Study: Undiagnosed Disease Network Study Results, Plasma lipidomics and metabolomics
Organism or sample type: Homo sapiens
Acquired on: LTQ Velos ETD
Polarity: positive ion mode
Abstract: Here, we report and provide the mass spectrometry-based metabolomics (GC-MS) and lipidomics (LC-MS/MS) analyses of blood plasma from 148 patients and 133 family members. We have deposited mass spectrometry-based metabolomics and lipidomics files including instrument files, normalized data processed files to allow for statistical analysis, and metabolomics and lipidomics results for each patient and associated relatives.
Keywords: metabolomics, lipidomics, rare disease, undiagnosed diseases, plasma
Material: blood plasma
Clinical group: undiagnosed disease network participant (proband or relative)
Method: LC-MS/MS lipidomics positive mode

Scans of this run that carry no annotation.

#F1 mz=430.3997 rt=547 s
strong (>30%): 311.387 413.353
medium (5-30%): 315.322 319.064 320.926 341.156 345.104 353.165 359.786 370.202 371.338 372.235 373.316 383.666 385.401 387.139 394.202 395.343 403.383 412.399
weak (<5%): 296.173 317.385

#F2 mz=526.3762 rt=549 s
strong (>30%): 507.423 508.390
medium (5-30%): 184.089 185.092 186.076
weak (<5%): 506.448

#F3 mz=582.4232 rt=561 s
strong (>30%): 283.263
medium (5-30%): 104.107 211.917 298.125 353.189 354.191 417.033 503.400 523.317 526.225
weak (<5%): 112.085 206.806 240.781 252.790 277.927 396.188 565.618

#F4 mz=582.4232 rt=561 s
strong (>30%): 524.398 526.177 565.456
medium (5-30%): 283.196 353.352 354.255 441.848 522.425 523.231 525.264 527.283 546.457 564.832
weak (<5%): 444.444 470.308 501.191 520.261

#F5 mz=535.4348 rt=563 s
strong (>30%): 111.044 143.070 457.404 467.388 485.398 517.425 535.439
medium (5-30%): 95.085 109.101 115.075 163.148 205.159 237.184 263.237 345.279 359.294 373.311 391.322 401.340 439.392 499.414 503.409

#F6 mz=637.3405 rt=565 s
strong (>30%): 353.187 581.285 637.342
medium (5-30%): 165.031 241.063 297.125 393.086 525.160 525.224

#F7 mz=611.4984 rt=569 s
strong (>30%): 465.235 526.288
medium (5-30%): 151.075 167.980
weak (<5%): 152.079

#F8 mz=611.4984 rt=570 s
strong (>30%): 418.329 526.268
medium (5-30%): 417.277 527.281 558.327 594.330

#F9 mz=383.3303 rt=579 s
strong (>30%): 365.272
medium (5-30%): 145.059 157.052 163.188 175.103 191.136 239.190 247.191 253.093 257.140 275.293 298.117 301.174 323.074 325.245 327.256 366.264
weak (<5%): 149.121 215.245 299.136 354.147 375.071

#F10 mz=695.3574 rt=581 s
strong (>30%): 609.400 613.346 637.436 677.588
medium (5-30%): 446.854 457.303 471.161 511.416 513.465 555.531 557.530 571.451 575.590 578.790 608.666 610.305 621.308 635.374 651.286 663.494 676.688 678.697

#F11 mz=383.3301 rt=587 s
strong (>30%): 365.266
medium (5-30%): 109.125 145.149 157.113 163.208 171.151 215.245 239.140 253.155 269.175 271.341 283.258 285.304 297.330 300.929 323.192 325.270 355.394 366.288
weak (<5%): 107.069 175.134 187.093

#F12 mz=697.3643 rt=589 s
strong (>30%): 615.368 637.330 638.393 639.445 680.242
medium (5-30%): 352.382 556.922 567.443 573.681 577.634 599.511 607.721 612.064 616.400 623.386 636.250 640.328 641.503 653.256 661.361 665.494 679.360

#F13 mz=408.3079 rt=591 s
strong (>30%): 221.157 249.166 250.152 266.147 362.295
medium (5-30%): 220.167 222.157 248.169 267.134 334.368 406.376
weak (<5%): 294.138 390.376

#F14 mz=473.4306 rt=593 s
strong (>30%): 173.134 244.097
medium (5-30%): 131.044 149.126 163.153 191.133 198.184 208.210 209.195 226.187 228.185 286.284 314.275
weak (<5%): 107.074 147.092 181.190 193.172 227.187 271.242 315.281 340.406 417.245

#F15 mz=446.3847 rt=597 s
strong (>30%): 361.017 386.209 428.299 429.351 430.128
medium (5-30%): 169.093 210.234 222.165 229.119 244.248 297.322 312.358 330.354 362.007 364.103 365.097 372.390 387.349 400.436 410.372 417.107 418.376

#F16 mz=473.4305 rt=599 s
strong (>30%): 173.119 244.067
medium (5-30%): 107.095 131.049 163.126 191.194 198.174 208.242 209.241 226.222 228.211 286.308 314.318 315.361 340.277 417.226 455.330
weak (<5%): 175.161 219.122 227.210 386.343 388.003

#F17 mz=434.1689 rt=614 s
strong (>30%): 237.079
medium (5-30%): 128.953 163.060
weak (<5%): 415.352

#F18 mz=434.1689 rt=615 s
strong (>30%): 385.115 416.957
medium (5-30%): 237.085
weak (<5%): 415.237

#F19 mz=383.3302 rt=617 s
strong (>30%): 365.253
medium (5-30%): 129.035 157.113 159.147 163.173 175.138 213.223 215.233 225.149 239.161 247.236 253.213 267.165 269.146 271.195 285.315 299.027 301.158 323.125 325.155 355.398 366.101

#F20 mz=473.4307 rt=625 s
strong (>30%): 173.096 198.168 228.165 244.076 286.212
medium (5-30%): 107.096 131.008 163.134 175.138 181.116 191.122 193.215 209.158 211.234 226.184 227.139 245.051 271.247 314.224 315.266 340.292 417.197

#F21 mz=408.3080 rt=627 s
strong (>30%): 220.180 221.137 249.126 250.120 266.097 362.266
medium (5-30%): 222.203 294.179 326.971 334.318 390.204
weak (<5%): 248.172 321.261 322.954 324.210 350.897 364.126 391.288

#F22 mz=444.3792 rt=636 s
strong (>30%): 306.212 341.299 358.897 360.165 363.025 387.030 413.033 426.654 427.407
medium (5-30%): 213.102 253.131 325.392 327.349 357.259 361.793 384.345 386.155 398.993 403.306 417.466 421.857 429.277

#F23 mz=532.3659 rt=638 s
strong (>30%): 514.254 515.353
medium (5-30%): 265.294 358.373 368.949 403.295 433.233 445.282 446.908 447.926 449.955 450.884 469.336 472.223 473.164 474.072 474.780 488.149 489.217 490.111 496.470 523.934

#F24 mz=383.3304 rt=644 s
strong (>30%): 365.251
medium (5-30%): 81.014 157.080 163.146 175.202 247.295 253.199 299.072 301.144 303.343 309.281 323.357 324.400 325.297 366.409
weak (<5%): 147.055 199.031 229.145 259.269 327.287 337.384 347.378

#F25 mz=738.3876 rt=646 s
strong (>30%): 738.387
medium (5-30%): 548.249
weak (<5%): 92.043 128.954 139.041 184.075 229.098 268.038 274.711 274.736 346.423 371.414 455.297 467.891 567.665 628.514

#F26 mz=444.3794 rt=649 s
strong (>30%): 311.294 341.018 359.026
medium (5-30%): 104.992 159.802 193.011 249.939 292.765 306.132 355.667 357.014 412.232

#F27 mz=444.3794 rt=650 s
strong (>30%): 362.409 384.465 386.122 426.286 427.344
medium (5-30%): 116.994 279.263 283.063 310.260 325.316 331.394 341.010 358.656 388.211 402.451 408.775 411.316 416.461 417.306 421.470 428.298 439.126

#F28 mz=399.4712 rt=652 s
strong (>30%): 299.088 311.222 358.387
medium (5-30%): 198.972 255.124 296.272 300.080 353.288 376.439 381.200
weak (<5%): 301.278 341.268 382.268

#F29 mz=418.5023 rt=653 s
strong (>30%): 376.456
medium (5-30%): 98.975 377.459

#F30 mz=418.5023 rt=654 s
strong (>30%): 358.408
medium (5-30%): 359.408 376.378

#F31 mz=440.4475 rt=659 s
strong (>30%): 359.189 423.358
medium (5-30%): 165.181 184.159 265.283 268.279 308.298 323.218 335.126 349.277 352.402 353.392 354.340 355.242 358.213 370.404 381.293 383.280 384.290 396.193 398.483 432.201

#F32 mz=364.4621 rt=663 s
strong (>30%): 279.025 308.193 346.300 347.245
medium (5-30%): 88.981 185.108 187.079 192.246 247.261 248.159 253.175 262.184 265.332 286.073 291.246 305.147 306.140 321.192 323.270 325.720 337.341 348.282

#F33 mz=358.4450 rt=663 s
strong (>30%): 358.445
weak (<5%): 118.972 128.953 130.123 200.865 226.893 231.146 250.862 309.776

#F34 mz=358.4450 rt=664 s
strong (>30%): 340.314
medium (5-30%): 127.136 140.104 186.163 245.065 259.087 259.784 261.161 295.196 297.296 298.301 300.224 301.349 303.253 317.241 326.259 331.294 341.252
weak (<5%): 102.102 213.158 248.171 324.229

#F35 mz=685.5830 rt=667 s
strong (>30%): 210.185 227.212
medium (5-30%): 209.178 225.196 226.180 418.335 419.362 420.349 437.374
weak (<5%): 208.170 228.196 242.212 365.320 417.345

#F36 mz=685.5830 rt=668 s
strong (>30%): 453.347 595.525
medium (5-30%): 435.365 436.368 437.366 483.425 594.912
weak (<5%): 210.161 226.135 498.450 561.503 653.510

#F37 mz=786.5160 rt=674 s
strong (>30%): 128.953 184.074 481.217 705.465
medium (5-30%): 104.107 164.921 166.954 228.062 305.147 311.228 322.753 405.222 487.280 505.920 619.411 658.495 749.677 762.975

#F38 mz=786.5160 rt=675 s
strong (>30%): 701.346 702.185 704.662 705.422 728.425 729.471 786.519
medium (5-30%): 350.257 481.237 546.370 568.332 699.458 703.326 726.850 727.636 741.980 743.117 744.038 745.864 750.700 768.625 769.569

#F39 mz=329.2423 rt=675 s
strong (>30%): 329.243
medium (5-30%): 98.984 128.953 164.920
weak (<5%): 104.992 124.121 145.104 186.058 186.913 210.117 226.886 268.263 268.893 283.263

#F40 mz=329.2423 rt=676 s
strong (>30%): 244.965 247.070 253.067 254.845 269.201 301.321 311.318
medium (5-30%): 129.017 145.162 181.200 187.077 197.185 227.741 237.254 248.044 251.314 265.071 270.226 271.195 273.230 283.217 312.300

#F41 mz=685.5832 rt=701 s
strong (>30%): 210.185 227.212
medium (5-30%): 437.373
weak (<5%): 420.347 625.420

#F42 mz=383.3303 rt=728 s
strong (>30%): 323.232 365.335
medium (5-30%): 81.113 137.158 149.193 156.909 161.129 175.126 191.131 211.198 213.149 297.784 301.160 302.097 309.304 324.175 325.193 339.141 348.388 355.347 356.947 366.384

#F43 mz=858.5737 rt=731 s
strong (>30%): 747.694 754.436 773.296 776.042 777.271 798.601 800.464 801.307 802.701 840.439 852.385
medium (5-30%): 598.719 635.723 639.249 640.214 722.608 756.818 771.257 773.978 814.381 836.316 841.466

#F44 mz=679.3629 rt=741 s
strong (>30%): 594.376 597.120 619.395 621.420 661.493 662.579
medium (5-30%): 305.361 387.068 451.395 479.423 515.077 539.316 561.538 591.461 595.421 598.007 620.456 623.399 635.227 643.452 657.583 660.641

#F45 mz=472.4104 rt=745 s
strong (>30%): 285.307 386.987 388.074 412.066 414.207 417.291 454.443 455.397
medium (5-30%): 188.221 321.327 338.368 354.404 357.168 361.247 370.961 384.726 390.156 391.011 396.197 413.078 415.032 431.684

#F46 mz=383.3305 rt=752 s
strong (>30%): 365.248
medium (5-30%): 95.072 109.099 135.152 145.021 157.084 163.084 171.130 239.219 247.141 271.215 301.093 323.067 324.165 325.179 341.192 366.190
weak (<5%): 175.067 225.253 267.206 347.054 355.202

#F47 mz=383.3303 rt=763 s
strong (>30%): 365.317
medium (5-30%): 107.131 157.125 197.162 211.206 217.147 253.209 278.935 285.254 299.262 301.218 309.316 323.271 347.285 366.220
weak (<5%): 185.112 225.218 239.114 247.162 271.293 327.303 337.402

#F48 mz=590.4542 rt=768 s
strong (>30%): 572.411 573.406
medium (5-30%): 184.044 198.984 389.425 484.184 503.388 505.007 506.003 508.790 513.427 530.083 531.213 532.159 533.032 546.010 555.413 558.383 571.516
weak (<5%): 251.170 450.140 554.440

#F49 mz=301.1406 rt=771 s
strong (>30%): 245.143 255.257 259.185 283.154
medium (5-30%): 111.097 140.149 149.000 181.120 188.984 192.011 207.148 212.087 213.176 216.094 219.006 241.226 241.984 243.296 245.982 257.182 273.244 284.231

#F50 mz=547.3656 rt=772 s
strong (>30%): 529.478
medium (5-30%): 285.269 308.279 393.172 431.033 434.282 460.357 461.861 462.879 465.008 466.046 473.398 486.980 488.167 489.055 528.623 530.546 538.792
weak (<5%): 375.336 490.070 506.827 515.456

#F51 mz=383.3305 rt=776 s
strong (>30%): 365.274
medium (5-30%): 107.094 157.143 161.161 163.152 201.061 211.156 213.133 219.280 225.175 239.198 247.102 253.213 269.041 271.231 285.219 297.828 299.134 301.055 323.178 325.181 366.247

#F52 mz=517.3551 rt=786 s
strong (>30%): 499.319
medium (5-30%): 264.329 279.220 327.236 355.228 359.338 388.293 420.769 430.675 431.935 432.935 434.924 435.865 441.260 457.274 459.279 460.151 467.448 473.253 475.879 481.357 500.186

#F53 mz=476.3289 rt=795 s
strong (>30%): 459.282
medium (5-30%): 357.279 390.925 391.893 394.051 395.064 415.849 416.835 418.091 420.155 458.385
weak (<5%): 129.010 309.245 358.198 376.974 399.483 400.233 433.341 448.425 466.854

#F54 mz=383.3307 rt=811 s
strong (>30%): 365.317
medium (5-30%): 128.996 135.142 157.171 163.208 199.156 229.266 239.183 243.242 247.300 253.253 257.222 271.321 295.239 300.999 323.184 325.233 366.404
weak (<5%): 197.207 219.248 324.334 327.152

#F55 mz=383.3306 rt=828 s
strong (>30%): 365.336
medium (5-30%): 95.104 128.951 149.152 157.123 159.133 163.094 189.233 229.224 239.224 247.308 253.250 257.213 299.314 323.264 325.292 339.354 366.350
weak (<5%): 175.204 195.151 225.232 347.373

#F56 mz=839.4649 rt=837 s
strong (>30%): 286.890
medium (5-30%): 696.546 720.566 780.467 821.397
weak (<5%): 569.191

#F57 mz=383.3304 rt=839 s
strong (>30%): 365.347
medium (5-30%): 157.149 229.277 239.278 243.213 247.251 253.270 267.244 271.329 285.339 299.061 301.265 303.314 309.343 325.308 355.441 366.259
weak (<5%): 137.143 175.142 211.222 275.285 281.206

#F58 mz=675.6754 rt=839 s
strong (>30%): 184.073 185.077
medium (5-30%): 186.078
weak (<5%): 125.000 338.341

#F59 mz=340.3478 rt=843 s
strong (>30%): 305.336 323.354
medium (5-30%): 304.359 322.395
weak (<5%): 270.291

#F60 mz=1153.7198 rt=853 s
strong (>30%): 1071.450 1123.834
medium (5-30%): 586.497 744.651 839.347 951.092 970.034 990.237 997.862 1009.064 1048.013 1048.705 1068.696 1073.794 1079.927 1083.448 1093.572 1101.941 1109.349 1110.565 1130.694 1136.192

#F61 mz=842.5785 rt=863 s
strong (>30%): 757.492 760.532 824.670
medium (5-30%): 449.081 486.274 522.585 563.912 624.370 662.696 702.345 722.607 761.179 775.849 782.677 783.590 784.601 785.202 786.635 798.755 800.163 807.601 825.441

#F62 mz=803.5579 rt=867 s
strong (>30%): 219.186 220.205 786.549
medium (5-30%): 203.186 221.180 730.436 785.662
weak (<5%): 204.149 561.034 729.332

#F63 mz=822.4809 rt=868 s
strong (>30%): 604.271 766.425
medium (5-30%): 386.200 548.285 763.416
weak (<5%): 737.209 762.164
